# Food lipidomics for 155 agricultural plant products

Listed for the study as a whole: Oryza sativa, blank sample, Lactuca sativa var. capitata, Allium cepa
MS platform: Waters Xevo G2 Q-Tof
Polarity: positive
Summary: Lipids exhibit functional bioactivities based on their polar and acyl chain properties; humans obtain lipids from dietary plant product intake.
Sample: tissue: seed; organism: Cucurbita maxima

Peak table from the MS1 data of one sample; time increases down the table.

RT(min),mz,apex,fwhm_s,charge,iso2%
4.70,604.5451,6.2e2,9,-,-
4.70,445.3666,5.0e2,19,-,-
4.74,787.2796,1.8e3,12,-,-
4.74,179.0731,8.0e2,16,-,-
4.74,556.4894,7.3e2,12,-,-
4.74,199.1712,6.4e2,20,-,-
4.74,275.2559,4.1e2,15,-,-
4.77,586.5265,1.9e3,11,-,-
4.77,771.5625,1.6e3,9,-,-
4.77,800.6196,1.2e3,20,-,-
4.77,624.5406,9.3e2,8,-,-
4.77,117.0934,2.3e2,14,-,-
4.80,228.2004,1.5e3,14,-,-
4.80,770.5665,1.1e3,11,-,-
4.80,171.1527,1.1e3,16,-,-
4.80,817.5755,8.8e2,16,-,-
4.80,267.1504,7.6e2,11,-,-
4.80,710.4893,5.5e2,16,-,-
4.84,762.5970,1.4e3,14,-,-
4.84,151.0948,4.9e2,30,-,-
4.84,114.0945,4.2e2,40,-,-
4.87,195.1237,8.1e2,10,-,-
4.87,978.7636,5.9e2,10,-,-
4.87,574.5128,4.0e2,8,-,-
4.90,188.9587,1.8e3,84,-,-
4.90,800.6074,1.0e3,23,-,-
4.90,686.5558,7.0e2,18,-,-
4.90,187.1283,2.5e2,14,-,-
4.92,170.1289,2.2e3,54,-,-
4.92,228.1952,1.7e3,35,-,-
4.92,623.5502,1.4e3,12,-,-
4.92,485.4488,1.3e3,12,-,-
4.92,666.4524,6.0e2,10,-,-
4.92,102.0932,5.3e2,16,-,-
4.92,144.9830,2.9e2,6,-,-
4.94,791.6327,1.6e3,6,-,-
4.94,430.3697,1.2e3,6,-,-
4.94,114.0895,8.9e2,12,-,-
4.94,502.4794,7.9e2,16,-,-
4.94,592.4938,7.7e2,6,-,-
4.94,312.3572,3.1e2,16,-,-
4.97,429.3710,2.4e3,7,-,-
4.97,562.5176,1.8e3,18,-,-
4.97,689.4892,1.5e3,27,-,-
4.97,713.4920,6.0e2,18,-,-
4.97,715.5224,4.2e2,8,-,-
5.00,149.9295,2.3e3,33,-,-
5.00,667.4491,1.0e3,14,-,-
5.00,697.4650,5.7e2,11,-,-
5.00,711.4768,3.3e2,13,-,-
5.00,241.7062,2.4e2,17,-,-
5.03,714.5036,1.7e3,6,-,-
5.03,705.5835,1.4e3,12,-,-
5.03,691.5011,1.3e3,62,-,-
5.03,746.5667,1.2e3,6,-,-
5.03,558.5102,1.0e3,18,-,-
5.03,718.5970,7.5e2,9,-,-
5.03,778.4032,4.0e2,7,-,-
5.07,610.1824,1.5e3,6,-,-
5.07,171.1476,1.2e3,60,-,-
5.07,696.6009,1.2e3,14,-,-
5.07,163.1327,6.7e2,8,-,-
5.10,427.3880,1.2e3,13,-,-
5.10,960.7500,9.5e2,11,-,-
5.10,371.3194,3.9e2,21,-,-
5.10,179.0689,3.1e2,10,-,-
5.14,692.5208,1.2e3,15,-,-
5.14,399.3494,9.7e2,32,-,-
5.14,715.5013,5.7e2,17,-,-
5.17,928.7492,2.0e3,6,-,-
5.17,251.1863,1.1e3,19,-,-
5.17,267.1468,7.2e2,13,-,-
5.17,693.4488,3.7e2,13,-,-
5.18,712.4919,1.7e3,21,-,-
5.18,427.3638,1.5e3,15,-,-
5.18,139.0477,1.3e3,9,-,-
5.18,714.5224,1.2e3,6,-,-
5.18,267.1428,9.0e2,20,-,-
5.18,716.5278,8.2e2,15,-,-
5.18,199.1755,3.3e2,8,-,-
5.20,682.5665,1.4e3,8,-,-
5.20,444.4043,7.2e2,27,-,-
5.20,235.1757,6.1e2,25,-,-
5.22,690.5045,2.1e3,40,-,-
5.22,727.6266,8.7e2,9,-,-
5.22,710.4773,7.6e2,29,-,-
5.22,718.5399,7.0e2,15,-,-
5.22,393.2899,5.0e2,13,-,-
5.22,117.0924,4.0e2,31,-,-
5.25,787.5953,1.0e3,6,-,-
5.28,930.7704,2.6e3,17,1,-
5.28,761.5782,7.6e2,15,-,-
5.28,309.2334,3.4e2,15,-,-
5.32,598.5330,2.2e3,15,-,-
5.32,844.6012,2.2e3,13,-,-
5.32,920.7495,1.9e3,10,-,-
5.32,944.7388,1.7e3,10,-,-
5.32,950.5712,1.6e3,11,-,-
5.32,708.6060,7.5e2,14,-,-
5.32,782.5907,5.9e2,13,-,-
5.32,671.4691,4.2e2,21,-,-
5.35,752.6408,2.4e3,10,-,-
5.35,886.4841,1.4e3,12,-,-
5.35,710.5916,8.6e2,11,-,-
5.35,885.5231,3.8e2,9,-,-
5.39,904.7619,1.2e3,15,-,-
5.39,720.6116,5.3e2,10,-,-
5.39,163.1284,3.5e2,17,-,-
5.42,760.6095,7.0e2,7,-,-
5.45,149.9327,1.6e3,27,-,-
5.45,800.6341,1.6e3,7,-,-
5.45,785.5924,7.5e2,18,-,-
5.45,931.7434,5.5e2,14,-,-
5.45,728.6146,4.6e2,20,-,-
5.47,923.7695,1.2e3,15,-,-
5.47,552.4290,9.3e2,10,-,-
5.47,237.1705,8.2e2,8,-,-
5.48,170.1291,2.2e3,53,-,-
5.48,569.5096,9.4e2,5,-,-
5.48,882.6474,6.9e2,8,-,-
5.48,740.6250,6.6e2,11,-,-
5.48,962.7599,4.6e2,20,-,-
5.48,697.4690,3.1e2,11,-,-
5.51,665.5826,2.1e3,11,-,-
5.51,652.5865,1.6e3,9,-,-
5.51,932.8002,1.0e3,9,-,-
5.51,714.5667,9.9e2,6,-,-
5.51,885.6655,7.7e2,4,-,-
5.51,604.5597,6.6e2,4,-,-
5.51,903.7458,5.4e2,5,-,-
5.51,179.0754,3.0e2,6,-,-
5.52,147.9318,2.2e3,170,-,-
5.52,944.7495,1.9e3,5,-,-
5.52,829.6537,1.6e3,9,1,-
5.52,251.1850,1.5e3,12,-,-
5.52,922.7796,1.4e3,13,-,-
5.52,399.3525,1.3e3,22,-,-
5.52,139.0489,1.2e3,6,-,-
5.52,906.7865,8.2e2,8,-,-
5.52,695.4636,6.1e2,19,-,-
5.52,607.5111,5.9e2,8,-,-
5.52,738.6100,5.7e2,18,-,-
5.52,953.7303,5.3e2,13,-,-
5.52,129.1081,5.2e2,5,-,-
5.52,713.4729,5.1e2,9,-,-
5.52,102.0933,3.8e2,26,-,-
5.52,850.6071,2.7e2,7,-,-
5.54,924.7615,1.8e3,9,-,-
5.54,664.5961,1.5e3,4,-,-
5.54,692.5078,1.0e3,28,-,-
5.54,444.4023,7.9e2,13,-,-
5.54,601.5398,7.0e2,8,-,-
5.54,718.5548,6.1e2,6,-,-
5.54,864.6788,3.6e2,5,-,-
5.55,867.5455,1.2e3,3,-,-
5.55,838.6723,9.3e2,6,-,-
5.55,589.5290,8.6e2,5,-,-
5.55,950.8334,8.1e2,9,-,-
5.55,742.6363,7.5e2,6,-,-
5.55,428.3805,4.7e2,19,-,-
5.55,111.0919,4.5e2,42,-,-
5.55,114.0972,2.8e2,13,-,-
5.57,689.5004,1.3e3,24,-,-
5.57,114.0911,1.1e3,13,-,-
5.57,552.5024,1.1e3,8,-,-
5.57,634.5505,7.9e2,20,-,-
5.61,842.6604,2.3e3,10,-,-
5.61,682.5907,1.7e3,7,-,-
5.61,970.7947,1.7e3,6,-,-
5.61,683.6006,1.7e3,11,-,-
5.61,728.6334,1.7e3,8,-,-
5.61,893.7162,1.4e3,9,-,-
5.61,826.6762,8.9e2,11,-,-
5.61,167.0337,6.3e2,12,-,-
5.65,738.5544,1.9e3,10,-,-
5.65,714.5062,1.7e3,39,-,-
5.65,171.1489,1.4e3,52,-,-
5.65,121.1195,1.3e3,10,-,-
5.65,714.5622,1.3e3,12,-,-
5.65,229.1982,4.6e2,25,-,-
5.65,117.0900,3.5e2,16,-,-
5.65,711.4894,3.4e2,12,-,-
5.65,715.5870,3.3e2,14,-,-
5.68,843.6782,1.3e3,14,-,-
5.68,900.7282,4.1e2,10,-,-
5.68,783.5573,4.0e2,16,-,-
5.68,723.6004,3.5e2,16,-,-
5.68,772.6047,2.9e2,12,-,-
5.71,708.6073,2.5e3,14,-,-
5.71,709.6076,1.9e3,14,1,-
5.71,782.5716,1.2e3,20,-,-
5.71,768.6758,8.9e2,10,-,-
5.71,715.5220,6.8e2,16,-,-
5.71,600.5491,6.0e2,29,-,-
5.71,449.3289,6.0e2,24,-,-
5.71,908.7874,4.0e2,16,-,-
5.71,163.1331,3.9e2,27,-,-
5.74,149.9309,2.0e3,93,-,-
5.74,933.7911,1.4e3,20,-,-
5.74,755.6534,1.3e3,10,-,-
5.74,692.5220,9.4e2,24,-,-
5.74,927.7179,8.0e2,18,-,-
5.74,695.6005,5.7e2,8,-,-
5.78,712.4890,1.3e3,24,-,-
5.78,726.6201,8.2e2,18,-,-
5.78,718.5364,4.8e2,10,-,-
5.78,728.5918,4.6e2,24,-,-
5.82,716.5758,1.5e3,6,1,-
5.82,808.6467,4.5e2,16,-,-
5.82,879.7119,4.2e2,12,-,-
5.82,783.5950,3.4e2,27,-,-
5.82,205.0835,2.3e2,14,-,-
5.84,922.7642,1.9e3,13,-,-
5.84,946.7978,1.5e3,9,-,-
5.84,828.6294,1.2e3,9,-,-
5.84,792.6603,6.0e2,8,-,-
5.87,790.6482,2.3e3,11,-,-
5.87,950.7988,1.6e3,8,-,-
5.87,129.1030,1.4e3,27,-,-
5.87,816.6673,7.3e2,7,-,-
5.87,151.0975,6.2e2,29,-,-
5.91,971.8001,1.9e3,16,1,-
5.91,705.5951,1.6e3,10,-,-
5.91,935.7160,1.6e3,7,-,-
5.91,195.1244,9.0e2,19,-,-
5.91,119.0896,8.1e2,45,-,-
5.91,705.6280,8.1e2,8,-,-
5.91,914.7327,7.3e2,14,-,-
5.93,833.6859,2.0e3,8,1,-
5.93,995.7737,1.5e3,8,-,-
5.93,936.7363,1.1e3,10,-,-
5.93,691.5122,1.1e3,24,-,-
5.93,956.7781,8.2e2,5,-,-
5.93,951.7127,8.1e2,6,-,-
5.93,858.6184,5.8e2,12,-,-
5.93,167.0340,4.7e2,28,-,-
5.93,811.6430,4.6e2,10,-,-
5.95,873.6986,1.5e3,9,-,-
5.95,188.9579,1.4e3,28,-,-
5.95,895.7352,1.4e3,14,-,-
5.95,664.5979,8.7e2,7,-,-
5.95,844.6861,7.9e2,9,-,-
5.95,193.1422,7.3e2,71,-,-
5.95,444.4057,6.6e2,15,-,-
5.95,874.7427,5.7e2,6,-,-
5.97,717.5381,1.2e3,8,-,-
5.97,913.7501,4.1e2,18,-,-
5.97,636.5494,3.7e2,6,-,-
5.97,637.5612,3.4e2,13,-,-
5.98,832.6838,2.5e3,19,-,-
5.98,842.6937,1.4e3,9,-,-
5.98,903.7448,1.2e3,13,-,-
5.98,896.7235,8.7e2,10,-,-
5.98,121.1165,5.5e2,15,-,-
5.98,1021.8003,3.9e2,3,-,-
5.99,872.7227,1.4e3,5,-,-
5.99,944.7706,1.3e3,12,-,-
5.99,752.6431,9.7e2,6,-,-
6.00,948.7785,2.3e3,9,-,-
6.00,843.6823,1.9e3,6,-,-
6.00,653.5855,1.1e3,9,-,-
6.00,695.4645,8.6e2,12,-,-
6.00,815.6249,7.3e2,4,-,-
6.00,635.5134,5.8e2,5,-,-
6.00,761.5683,3.6e2,11,-,-
6.03,228.1968,1.8e3,80,-,-
6.03,149.0247,1.5e3,9,-,-
6.03,241.2038,1.2e3,38,-,-
6.03,758.5700,1.2e3,19,-,-
6.03,915.7624,9.5e2,10,1,-
6.03,713.4905,4.9e2,10,-,-
6.05,924.7328,1.1e3,8,-,-
6.05,267.1457,1.1e3,15,-,-
6.05,972.7698,7.6e2,6,-,-
6.05,428.3786,6.8e2,15,-,-
6.05,199.1680,6.6e2,14,-,-
6.05,879.7307,4.6e2,15,-,-
6.05,449.3437,4.2e2,12,-,-
6.05,393.2872,4.1e2,14,-,-
6.09,655.6030,2.3e3,11,-,-
6.09,714.5068,2.2e3,19,-,-
6.09,279.1571,9.3e2,8,-,-
6.09,973.8243,7.4e2,14,-,-
6.09,786.6103,6.8e2,13,-,-
6.09,689.5215,5.4e2,14,-,-
6.09,760.5974,4.4e2,18,-,-
6.09,784.6287,4.4e2,14,-,-
6.09,711.4825,4.1e2,28,-,-
6.12,870.6918,2.5e3,9,1,-
6.12,427.3833,1.7e3,22,-,-
6.12,804.6646,1.6e3,11,-,-
6.12,371.3098,1.4e3,15,-,-
6.12,881.7587,1.4e3,8,-,-
6.12,716.5220,1.4e3,30,-,-
6.12,444.4036,7.4e2,11,-,-
6.12,114.0966,2.7e2,11,-,-
6.15,834.6998,1.8e3,10,-,-
6.15,925.6740,1.7e3,12,-,-
6.15,692.5163,1.3e3,16,-,-
6.15,655.5581,1.1e3,11,-,-
6.15,806.6877,1.1e3,13,-,-
6.15,810.6952,7.4e2,13,-,-
6.15,742.6275,5.3e2,16,-,-
6.15,719.4677,4.5e2,11,-,-
6.15,636.5586,4.1e2,12,-,-
6.15,182.1930,3.9e2,32,-,-
6.18,913.7259,1.1e3,9,-,-
6.18,862.6665,9.7e2,7,1,-
6.18,428.3725,4.7e2,11,-,-
6.18,195.1261,4.1e2,13,-,-
6.18,102.0926,3.0e2,14,-,-
6.22,920.7607,2.3e3,15,-,-
6.22,420.3183,1.4e3,42,-,-
6.22,792.6790,1.1e3,10,-,-
6.22,722.6352,5.6e2,9,-,-
6.24,935.7472,2.0e3,7,-,-
6.24,869.5534,1.8e3,9,1,-
6.24,951.7076,1.3e3,10,-,-
6.24,878.7368,1.3e3,6,-,-
6.24,715.5349,7.9e2,13,-,-
6.24,944.7961,7.0e2,13,-,-
6.24,267.1476,6.5e2,13,-,-
6.26,706.5933,2.5e3,9,-,-
6.26,392.2872,2.0e3,71,-,-
6.26,897.7380,1.3e3,13,-,-
6.26,947.8254,7.4e2,26,-,-
6.26,922.7436,6.5e2,32,-,-
6.26,900.6514,5.8e2,13,-,-
6.26,839.6600,4.9e2,8,-,-
6.26,226.1807,3.9e2,9,-,-
6.26,693.4463,3.8e2,29,-,-
6.26,119.0931,3.6e2,9,-,-
6.29,915.7452,1.4e3,11,-,-
6.29,951.7964,9.1e2,10,-,-
6.29,892.7518,7.8e2,17,-,-
6.29,782.6743,6.7e2,17,-,-
6.29,708.5922,6.6e2,7,-,-
6.31,926.7375,2.1e3,10,-,-
6.31,251.1847,1.4e3,32,-,-
6.31,179.0702,8.4e2,9,-,-
6.31,929.7363,7.9e2,9,-,-
6.31,717.6027,6.3e2,11,-,-
6.31,916.7895,5.4e2,13,-,-
6.34,188.9572,2.0e3,31,-,-
6.34,922.7698,2.0e3,10,-,-
6.34,960.8157,1.3e3,4,1,-
6.36,844.6980,2.0e3,7,1,45
6.36,901.6891,7.8e2,15,-,-
6.36,894.7784,7.3e2,13,-,-
6.36,267.1378,6.4e2,15,-,-
6.36,931.6676,3.9e2,15,-,-
6.36,977.7918,2.6e2,10,-,-
6.38,681.6475,2.0e3,7,-,-
6.38,882.6936,1.9e3,9,-,-
6.38,427.3663,1.4e3,22,-,-
6.38,917.7673,1.1e3,13,-,-
6.38,952.7699,9.6e2,10,-,-
6.38,1022.7919,7.8e2,7,-,-
6.38,776.1345,6.7e2,10,-,-
6.38,924.7607,6.3e2,9,-,-
6.38,804.6521,5.8e2,14,-,-
6.41,971.7870,2.0e3,16,1,-
6.41,837.6590,1.8e3,6,-,-
6.41,121.1229,1.7e3,67,-,-
6.41,856.7135,1.5e3,15,-,-
6.41,691.5083,1.1e3,7,-,-
6.41,139.0519,6.0e2,26,-,-
6.41,864.5059,3.7e2,12,-,-
6.43,842.6566,2.6e3,7,-,-
6.43,872.7308,2.4e3,9,1,-
6.43,903.7207,2.2e3,7,-,-
6.43,714.5092,1.4e3,24,1,-
6.43,876.7428,1.3e3,15,-,-
6.43,896.7469,1.0e3,10,-,-
6.43,338.3451,8.8e2,12,-,-
6.43,371.3162,7.3e2,34,-,-
6.43,881.6689,6.7e2,12,-,-
6.43,309.2258,5.7e2,33,-,-
6.43,944.7663,4.2e2,10,-,-
6.43,449.3437,4.1e2,12,-,-
6.43,737.6401,3.5e2,16,-,-
6.43,709.6137,3.4e2,11,-,-
6.43,638.5700,3.3e2,14,-,-
6.47,825.6921,2.2e3,9,-,-
6.47,894.7317,1.2e3,16,-,-
6.47,572.5200,8.8e2,12,-,-
6.47,907.6600,7.5e2,11,-,-
6.47,837.7260,6.0e2,13,-,-
6.51,642.5989,2.2e3,8,-,-
6.51,866.7055,9.5e2,10,-,-
6.54,682.5955,7.5e2,10,-,-
6.54,948.7743,7.4e2,28,-,-
6.54,943.7645,7.4e2,10,-,-
6.54,976.7935,5.9e2,19,-,-
6.57,149.0205,1.3e3,12,-,-
6.57,866.5370,1.1e3,22,-,-
6.57,838.7333,8.9e2,16,-,-
6.57,718.5303,5.3e2,49,-,-
6.57,871.7244,5.0e2,10,-,-
6.60,859.7257,2.1e3,10,-,-
